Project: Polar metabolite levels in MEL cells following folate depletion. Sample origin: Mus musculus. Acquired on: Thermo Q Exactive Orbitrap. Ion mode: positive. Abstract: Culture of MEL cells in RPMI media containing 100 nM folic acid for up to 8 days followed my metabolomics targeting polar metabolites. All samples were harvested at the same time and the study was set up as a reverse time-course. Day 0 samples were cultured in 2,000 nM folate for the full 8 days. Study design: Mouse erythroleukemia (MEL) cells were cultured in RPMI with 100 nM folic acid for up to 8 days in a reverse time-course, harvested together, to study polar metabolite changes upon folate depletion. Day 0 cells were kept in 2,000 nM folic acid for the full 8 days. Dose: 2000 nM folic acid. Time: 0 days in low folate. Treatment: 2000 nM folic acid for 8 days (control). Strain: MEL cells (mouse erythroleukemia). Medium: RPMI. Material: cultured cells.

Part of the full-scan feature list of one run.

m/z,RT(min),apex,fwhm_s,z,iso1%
178.118,4.94,1.7e5,17,-,-
255.087,4.94,1.0e5,12,-,-
173.110,4.94,9.5e4,16,-,-
114.073,4.94,7.1e4,10,-,-
103.955,4.94,6.5e4,31,-,-
720.586,4.94,6.5e4,19,-,-
168.093,4.94,6.3e4,9,-,-
308.185,4.94,5.7e4,35,-,-
169.084,4.96,1.7e5,17,-,-
149.060,4.96,1.1e5,22,-,-
103.054,4.96,9.4e4,17,-,-
391.219,4.96,9.1e4,30,-,-
707.540,4.96,7.9e4,16,-,-
98.071,4.96,7.3e4,6,-,-
290.134,4.96,7.3e4,62,-,-
170.117,4.96,6.8e4,41,-,-
174.040,4.96,6.6e4,6,-,-
256.227,4.96,6.3e4,22,-,-
143.039,4.96,6.1e4,44,-,-
132.065,4.96,6.1e4,12,-,-
111.055,4.96,5.7e4,6,-,-
254.124,4.99,7.8e5,17,1,13
253.117,4.99,5.7e5,19,-,-
747.572,4.99,8.6e4,10,-,-
772.583,4.99,8.2e4,10,-,-
156.102,4.99,8.2e4,23,-,-
228.123,4.99,7.5e4,29,-,-
354.124,4.99,6.8e4,7,-,-
770.603,4.99,6.6e4,7,-,-
241.059,4.99,6.2e4,9,-,-
126.066,4.99,5.9e4,7,-,-
774.598,4.99,5.9e4,9,-,-
242.175,4.99,5.8e4,6,-,-
234.145,4.99,5.7e4,19,-,-
260.185,4.99,5.6e4,4,-,-
176.110,5.01,3.0e5,9,-,-
212.091,5.01,6.2e4,9,-,-
171.185,5.01,6.0e4,10,-,-
145.985,5.01,5.7e4,10,-,-
496.421,5.01,5.6e4,4,-,-
